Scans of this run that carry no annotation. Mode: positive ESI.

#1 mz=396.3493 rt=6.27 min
> 20 %: m/z 102.090 259.869 296.292 305.999 338.344
5–20 %: m/z 125.003 133.105 157.110 327.252 371.240

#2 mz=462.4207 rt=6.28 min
> 20 %: m/z 176.992 356.350 357.353 400.375 401.379 417.238 419.250 462.415
5–20 %: m/z 132.100 339.286

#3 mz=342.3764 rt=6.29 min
> 20 %: m/z 131.089 174.187 184.078 210.878 231.257 252.879 256.007 283.266 298.307 342.372

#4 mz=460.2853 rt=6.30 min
> 20 %: m/z 121.853 176.993 185.037 312.329 337.264 356.350 357.357 400.370 417.239 418.232

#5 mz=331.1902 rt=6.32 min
> 20 %: m/z 104.108 105.066 105.109 106.087 112.988 213.192 268.296 269.300 310.905 313.332

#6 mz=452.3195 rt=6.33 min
> 20 %: m/z 84.036 140.047 166.061 182.057 196.072 230.121 240.092 313.272 327.289 450.362

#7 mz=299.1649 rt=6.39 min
> 20 %: m/z 63.954 112.992 116.967 130.023 136.926 166.937 180.974 186.137 213.878 235.947

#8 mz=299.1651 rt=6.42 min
> 20 %: m/z 104.105 112.990 125.001 125.021 139.030 158.192 168.920 172.953 198.970 216.975

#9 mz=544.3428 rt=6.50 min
> 20 %: m/z 50.934 104.107 184.070 355.210 397.459 485.261 486.268
5–20 %: m/z 124.997 203.004 319.157

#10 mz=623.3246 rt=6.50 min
> 20 %: m/z 155.006 206.171 283.021 341.301 357.053 365.305 380.363 443.257 445.260 461.281

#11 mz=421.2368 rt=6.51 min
> 20 %: m/z 146.981 149.096 150.101 177.073 256.268 321.143 322.147 418.386 419.237 419.267

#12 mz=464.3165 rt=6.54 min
> 20 %: m/z 150.067 168.079 182.052 224.100 292.296 292.353 293.303 310.312 327.291 341.295

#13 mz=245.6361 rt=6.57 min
> 20 %: m/z 116.976 118.923 136.931 152.953 172.977 181.990 194.096 194.906 211.101 235.166

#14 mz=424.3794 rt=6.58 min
> 20 %: m/z 93.073 294.313 414.909 424.376
5–20 %: m/z 137.044 240.097 295.122 301.173 303.175 374.333

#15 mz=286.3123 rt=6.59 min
> 20 %: m/z 97.068 118.919 120.915 136.930 154.941 163.020 172.952 180.002 184.076 193.963

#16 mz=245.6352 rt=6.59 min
> 20 %: m/z 91.056 95.083 118.916 135.059 136.931 146.969 154.941 162.948 174.098 229.070

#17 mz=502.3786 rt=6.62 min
> 20 %: m/z 200.200 339.283 400.189 445.272 447.257 461.266 502.375
5–20 %: m/z 158.065 236.147 354.058

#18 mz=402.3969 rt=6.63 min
> 20 %: m/z 340.356 341.359
5–20 %: m/z 167.020 184.071 223.995 315.883 343.204 361.203 368.387 399.349

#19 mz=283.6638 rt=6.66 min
> 20 %: m/z 120.980 121.101 136.932 142.188 172.075 179.096 184.075 185.091 200.947 271.108

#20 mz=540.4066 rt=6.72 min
> 20 %: m/z 104.107 166.068 181.026 184.075 347.093 390.024 395.488 406.131 538.793 540.402

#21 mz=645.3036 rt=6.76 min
> 20 %: m/z 286.991 301.133 465.232 466.238 645.295
5–20 %: m/z 187.111 287.992 392.275 516.802 529.330

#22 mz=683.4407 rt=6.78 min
> 20 %: m/z 104.104 292.868 367.217 433.295 539.191 575.201 590.234 639.284 640.283 683.431

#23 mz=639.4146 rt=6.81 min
> 20 %: m/z 97.066 169.080 222.100 297.252 305.100 308.961 446.051 460.871 477.230 592.226

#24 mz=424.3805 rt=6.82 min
> 20 %: m/z 109.993 154.942 179.144 286.133 319.147 331.299 340.294 363.199 365.188 366.311

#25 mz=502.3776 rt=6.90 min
> 20 %: m/z 200.200 201.199 502.373
5–20 %: m/z 100.972 156.175 295.316 367.315 400.005 461.225 461.370

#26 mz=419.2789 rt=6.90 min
> 20 %: m/z 98.972 107.082 176.989 207.894 284.294 284.862 304.172 324.130 326.900 405.113

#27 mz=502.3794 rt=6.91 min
> 20 %: m/z 200.200 201.205 502.373
5–20 %: m/z 171.939 249.051 256.253 295.317 345.180 357.866 371.654

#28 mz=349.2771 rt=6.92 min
> 20 %: m/z 135.121 136.932 162.948 163.019 171.114 179.142 192.956 235.096 267.124 294.213

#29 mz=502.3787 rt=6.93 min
> 20 %: m/z 200.200 201.203 502.374
≤ 5 %: m/z 102.092

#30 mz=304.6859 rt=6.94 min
> 20 %: m/z 104.108 112.993 167.043 179.085 184.072 198.964 223.213 244.163 254.994 268.954

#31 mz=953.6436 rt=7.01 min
> 20 %: m/z 488.311
5–20 %: m/z 104.111 234.152 445.267 456.152 489.317 495.300 559.276 622.249 845.622

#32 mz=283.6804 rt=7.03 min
> 20 %: m/z 55.019 104.123 159.981 165.162 184.081 192.960 209.106 210.969 228.144 237.089

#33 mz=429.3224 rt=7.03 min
> 20 %: m/z 150.037 168.037 185.150 201.156 218.749 229.244 256.259 311.294 344.686 429.321

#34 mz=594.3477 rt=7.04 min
> 20 %: m/z 49.060 104.107 218.152 233.130 302.074 330.196 381.349 420.176 496.793 565.265

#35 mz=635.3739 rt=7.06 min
> 20 %: m/z 104.109 195.003 223.080 283.017 286.029 333.122 350.200 365.233 590.343 635.375

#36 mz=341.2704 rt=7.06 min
> 20 %: m/z 118.082 166.068 169.096 184.070 215.178 224.907 252.927 275.039 296.045 310.683

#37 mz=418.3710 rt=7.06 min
> 20 %: m/z 124.999 151.099 218.108 233.118 284.178 284.295 313.118 354.334 356.348 388.290

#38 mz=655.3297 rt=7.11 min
> 20 %: m/z 104.107 230.076 284.866 313.114 459.266 473.304 543.185 599.262 600.250 655.326

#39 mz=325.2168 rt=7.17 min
> 20 %: m/z 119.080 134.940 135.026 136.932 155.086 180.959 193.097 215.884 256.900 294.135

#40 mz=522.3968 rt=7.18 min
> 20 %: m/z 98.101 104.107 155.009 157.014 168.979 244.151 352.319 381.336 382.334 463.252

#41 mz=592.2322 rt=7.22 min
> 20 %: m/z 108.012 180.961 186.078 242.060 276.105 278.284 280.300 402.986 430.333 444.292

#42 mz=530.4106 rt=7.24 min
> 20 %: m/z 228.231 229.234 256.260 473.296
5–20 %: m/z 104.104 105.119 124.071 329.885 421.178 476.392

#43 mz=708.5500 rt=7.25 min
> 20 %: m/z 125.003 127.152 183.138 184.073 185.078 376.115 426.202 552.077 570.535 708.540

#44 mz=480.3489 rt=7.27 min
> 20 %: m/z 154.062 155.014 174.148 176.965 193.196 257.170 306.055 308.328 309.220 326.344

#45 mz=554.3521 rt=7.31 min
> 20 %: m/z 111.117 155.009 369.336 370.340 382.329
5–20 %: m/z 154.917 184.075 284.301 373.844 552.385

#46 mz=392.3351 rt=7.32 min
> 20 %: m/z 79.100 105.068 107.082 142.079 172.109 173.142 184.076 204.183 285.175 392.330

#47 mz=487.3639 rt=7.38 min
> 20 %: m/z 242.930 245.732 251.884 253.085 256.263 302.184 320.206 369.209 421.807 440.327

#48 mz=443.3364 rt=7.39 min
> 20 %: m/z 443.334
5–20 %: m/z 172.067 246.987 299.896 302.195 315.674 341.189 348.196 413.309 431.337

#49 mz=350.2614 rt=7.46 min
> 20 %: m/z 112.029 131.002 149.013 220.176 223.050 231.138 313.207 313.273 331.214 335.155

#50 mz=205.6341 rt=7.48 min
> 20 %: m/z 94.017 112.998 117.029 122.048 129.032 130.999 149.013 152.167 186.053 191.128

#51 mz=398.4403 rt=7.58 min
> 20 %: m/z 147.121 154.037 161.026 163.016 209.131 230.247 331.212 343.189 366.100 380.429

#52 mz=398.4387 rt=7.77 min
> 20 %: m/z 147.116 398.434
5–20 %: m/z 86.022 99.083 138.915 161.198 175.125 196.007 299.204 343.217

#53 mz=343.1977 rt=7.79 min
> 20 %: m/z 75.001 78.927 95.087 132.001 163.141 165.021 241.072 263.105 290.221 326.990

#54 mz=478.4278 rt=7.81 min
> 20 %: m/z 200.201 430.301
5–20 %: m/z 145.106 201.210 249.145 255.022 269.107 295.863 411.322 437.331

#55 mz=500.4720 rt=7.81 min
> 20 %: m/z 158.966 200.199 244.226 261.182 262.238 283.264 284.260 285.141 339.264 500.466

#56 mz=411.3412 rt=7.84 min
> 20 %: m/z 135.116 147.111 184.074 331.730 337.138 337.288 343.194 369.174 378.174 409.360

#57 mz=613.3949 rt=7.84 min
> 20 %: m/z 167.082 195.102 197.129 235.139 256.262 275.182 315.247 325.216 334.907 436.300

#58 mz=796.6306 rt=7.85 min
> 20 %: m/z 184.072
5–20 %: m/z 185.075 207.995 659.277 660.275 794.607 796.625
≤ 5 %: m/z 177.940 406.291 609.365

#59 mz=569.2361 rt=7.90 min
> 20 %: m/z 184.070 211.144 343.211 383.349 384.351 569.230
5–20 %: m/z 124.999 147.123 421.808 437.336

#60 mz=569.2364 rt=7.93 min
> 20 %: m/z 104.106 149.103 184.074 375.223 383.351 441.831 447.388 494.268 513.335 569.229

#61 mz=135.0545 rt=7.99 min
> 20 %: m/z 107.067 120.083 121.087

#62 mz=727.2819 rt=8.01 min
> 20 %: m/z 184.073 375.233 430.306 659.285 660.289 669.486
5–20 %: m/z 200.009 457.358 658.931 667.490

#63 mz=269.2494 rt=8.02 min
> 20 %: m/z 107.086 122.105 124.005 125.097 146.995 149.132 163.148 167.040 197.130 245.096

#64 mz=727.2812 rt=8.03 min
> 20 %: m/z 184.072 659.285 660.290
5–20 %: m/z 223.109 225.146 339.279 581.238 637.294 661.293 677.294

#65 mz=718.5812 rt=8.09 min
> 20 %: m/z 184.072
5–20 %: m/z 185.077 301.204 339.287 375.221 408.236 718.581
≤ 5 %: m/z 97.865 392.751 715.554

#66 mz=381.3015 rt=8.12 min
> 20 %: m/z 179.099 198.182 245.202 293.184 295.063 313.200 318.195 331.215 336.190 379.188

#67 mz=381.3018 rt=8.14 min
> 20 %: m/z 135.005 143.087 159.116 183.054 251.182 267.156 268.269 306.859 313.205 331.214

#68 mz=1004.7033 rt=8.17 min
> 20 %: m/z 206.147 221.173 222.181 236.161 250.178 266.172 408.308 619.373 621.392
5–20 %: m/z 294.159

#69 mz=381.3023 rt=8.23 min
> 20 %: m/z 131.018 163.143 207.108 224.126 261.146 295.190 313.200 327.223 331.214 359.245

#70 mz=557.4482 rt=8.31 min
> 20 %: m/z 378.285 378.780
5–20 %: m/z 359.255 379.288 394.870 397.765 415.309 419.294 439.246 493.384

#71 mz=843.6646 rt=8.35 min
> 20 %: m/z 184.073 244.989 325.858 483.300 594.409 783.522 784.585 785.570 785.607 843.655

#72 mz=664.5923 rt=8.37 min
> 20 %: m/z 381.298 382.304
5–20 %: m/z 191.114 263.124 297.212 306.289 307.295 398.268 487.288 609.497

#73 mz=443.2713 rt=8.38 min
> 20 %: m/z 323.223 341.234 359.246
5–20 %: m/z 286.132 324.226 341.281 342.239 344.223 371.225 431.316

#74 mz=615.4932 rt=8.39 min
> 20 %: m/z 123.041 161.132 262.253 285.312 340.855 378.784 472.449 473.454 490.461 491.465

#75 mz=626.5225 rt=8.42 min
> 20 %: m/z 297.359 305.734 328.317 346.222 502.455 518.353 552.206 561.289 562.278 562.324

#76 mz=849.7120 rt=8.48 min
> 20 %: m/z 184.072 185.075
5–20 %: m/z 74.105 104.112 226.947 343.209 501.377 546.418 665.852 846.669

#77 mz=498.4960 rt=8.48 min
> 20 %: m/z 121.099 242.243 255.231 269.247 283.271 355.233 362.857 420.415 435.216 466.427

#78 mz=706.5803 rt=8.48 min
> 20 %: m/z 184.072 185.073 226.952 548.438 566.453 584.462 585.473
5–20 %: m/z 135.079 403.325 703.497

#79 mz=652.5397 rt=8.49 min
> 20 %: m/z 257.173 294.137 363.194 370.273 389.261 514.454 541.163 597.223 598.236 650.521

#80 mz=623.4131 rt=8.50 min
> 20 %: m/z 107.042 216.138 286.182 350.908 423.298 444.845 517.325 559.374 621.386 621.559

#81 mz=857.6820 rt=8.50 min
> 20 %: m/z 184.068 263.131 674.607 789.769 799.598 802.547 837.609 854.475 855.717 857.679

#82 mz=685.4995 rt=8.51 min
> 20 %: m/z 526.461 544.471 545.473
5–20 %: m/z 260.238 261.245 362.306 496.454 508.450 527.462 549.550

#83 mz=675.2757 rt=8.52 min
> 20 %: m/z 120.087 166.090 263.246 296.677 327.306 362.220 407.142 408.128 459.307 598.595

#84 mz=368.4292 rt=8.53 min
> 20 %: m/z 135.120 138.091 181.081 341.718 365.699 368.426
5–20 %: m/z 187.935 254.307 282.306 345.238

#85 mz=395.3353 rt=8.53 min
> 20 %: m/z 97.063 108.084 109.100 134.103 163.990 211.147 307.232 327.206 335.274 339.420

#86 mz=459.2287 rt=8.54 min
> 20 %: m/z 171.116 185.080 209.112 234.974 252.146 252.168 260.135 261.057 300.192 304.179

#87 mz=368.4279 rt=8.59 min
> 20 %: m/z 109.100 176.943 184.067 258.044 259.929 302.882 309.208 313.201 347.233 354.220

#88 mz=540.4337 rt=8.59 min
> 20 %: m/z 129.052 135.081 245.229 292.896 300.926 301.178 353.274 424.473 472.798 538.071

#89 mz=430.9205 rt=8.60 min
> 20 %: m/z 149.132 158.968 158.993 215.142 219.133 226.952 274.181 311.275 331.167 393.319

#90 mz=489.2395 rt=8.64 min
> 20 %: m/z 117.096 125.101 142.979 195.100 209.114 210.113 255.093 256.130 377.109 431.283

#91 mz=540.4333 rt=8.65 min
> 20 %: m/z 144.080 171.121 256.260 258.291 268.963 303.170 437.505 486.353 511.861 538.487

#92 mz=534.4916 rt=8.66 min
> 20 %: m/z 256.262
5–20 %: m/z 228.228 257.267 258.269
≤ 5 %: m/z 113.152 515.232

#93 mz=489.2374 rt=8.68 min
> 20 %: m/z 113.020 209.113 224.137 256.126 377.104
5–20 %: m/z 225.144 255.096 257.065 264.979 289.086

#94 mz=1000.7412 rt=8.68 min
> 20 %: m/z 489.232 490.234
5–20 %: m/z 491.231 534.489
≤ 5 %: m/z 485.235 535.486

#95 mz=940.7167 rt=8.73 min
> 20 %: m/z 534.484 535.487
5–20 %: m/z 90.980 226.948 429.210 430.209 431.206 536.488 717.721 765.768

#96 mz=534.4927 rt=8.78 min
> 20 %: m/z 228.234 229.234 256.262 257.265 329.238
5–20 %: m/z 309.283 330.252 339.212 532.351 532.860

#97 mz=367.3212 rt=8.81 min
> 20 %: m/z 91.052 163.980 210.116 235.871 267.257 323.227 341.243 359.246 361.241 361.271

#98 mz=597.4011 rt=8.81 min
> 20 %: m/z 104.107 119.085 145.101 185.113 195.094 275.185 347.237 400.200 538.513 595.374

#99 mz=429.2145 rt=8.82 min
> 20 %: m/z 137.056 158.961 159.106 180.980 181.127 197.008 204.959 228.994 317.085 375.340

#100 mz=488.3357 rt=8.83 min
> 20 %: m/z 111.080 133.087 158.976 226.952 359.251 379.064 383.948 398.880 417.196 488.330

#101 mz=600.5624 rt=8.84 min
> 20 %: m/z 600.555
5–20 %: m/z 125.108 165.062 176.119 195.102 235.132 300.291 428.425 538.525 598.384

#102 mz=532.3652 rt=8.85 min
> 20 %: m/z 256.262 285.273 329.239 330.244 467.242 529.496 530.239 532.358
5–20 %: m/z 283.260 311.371

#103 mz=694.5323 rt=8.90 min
> 20 %: m/z 107.088 184.070 197.111 226.951 229.190 329.354 371.168 558.481 571.485 692.565

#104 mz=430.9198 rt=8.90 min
> 20 %: m/z 158.963 226.952 227.957 282.060
5–20 %: m/z 119.087 125.095 170.932 266.072 281.078 400.308

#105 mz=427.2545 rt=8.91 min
> 20 %: m/z 178.999 179.997 196.010 199.006 205.022 213.001 214.000 263.060 281.066 385.040

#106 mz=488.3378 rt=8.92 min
> 20 %: m/z 142.922 155.093 177.105 226.946 230.190 277.820 308.903 355.260 445.345 488.335

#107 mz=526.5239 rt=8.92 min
> 20 %: m/z 256.265 270.281 283.264 297.278 311.294 508.472 526.519
5–20 %: m/z 254.720 263.276 495.485

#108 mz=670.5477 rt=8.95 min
> 20 %: m/z 109.085 202.118 262.250 272.251 498.474 516.474 516.664 517.478 600.441 668.563

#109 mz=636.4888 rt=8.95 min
> 20 %: m/z 123.114 184.070 226.951 253.274 278.285 297.260 338.342 355.255 498.461 502.798

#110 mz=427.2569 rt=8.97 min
> 20 %: m/z 179.000 180.979 194.993 197.008 213.002 214.991 228.999 263.056 265.077 281.069

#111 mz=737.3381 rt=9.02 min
> 20 %: m/z 123.118 156.080 184.074 363.281 580.464 678.439 681.479 734.554
5–20 %: m/z 382.335 430.900

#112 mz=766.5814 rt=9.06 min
> 20 %: m/z 184.071 707.498 709.510
5–20 %: m/z 113.153 146.980 168.076 226.946 362.921 577.555 578.558

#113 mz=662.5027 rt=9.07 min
> 20 %: m/z 215.195 320.866 354.330 505.353 540.474 655.265 659.438 660.315 662.500
5–20 %: m/z 146.111

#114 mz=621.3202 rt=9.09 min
> 20 %: m/z 223.054 226.952 241.052 280.115 335.180 494.492 495.504 509.183 510.192 619.372

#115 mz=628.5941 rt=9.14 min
> 20 %: m/z 226.951 264.265 288.918 311.300 344.314 474.464 492.482 539.235 562.503 628.589

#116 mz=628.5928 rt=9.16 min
> 20 %: m/z 226.951 240.928 288.921 344.312 474.460 492.477 506.496 562.512 563.520 626.557

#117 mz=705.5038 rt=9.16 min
> 20 %: m/z 111.116 174.194 184.071 226.951 325.270 339.290 340.290 550.466 648.429 702.513

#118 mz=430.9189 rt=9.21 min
> 20 %: m/z 90.978 158.962 158.977 166.068 184.075 226.952 235.087 311.321 341.226 349.294

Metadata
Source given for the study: Bryozoan and Tunicates
Acquired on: maXis
Study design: Extracts of bryozoan and tunicate invertebrates from a reef were profiled by UPLC-MS/MS for molecular networking.
Preparation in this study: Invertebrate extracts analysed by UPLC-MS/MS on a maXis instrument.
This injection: material: invertebrate extract (bryozoan or tunicate); method: UPLC-MS/MS, maXis
Title: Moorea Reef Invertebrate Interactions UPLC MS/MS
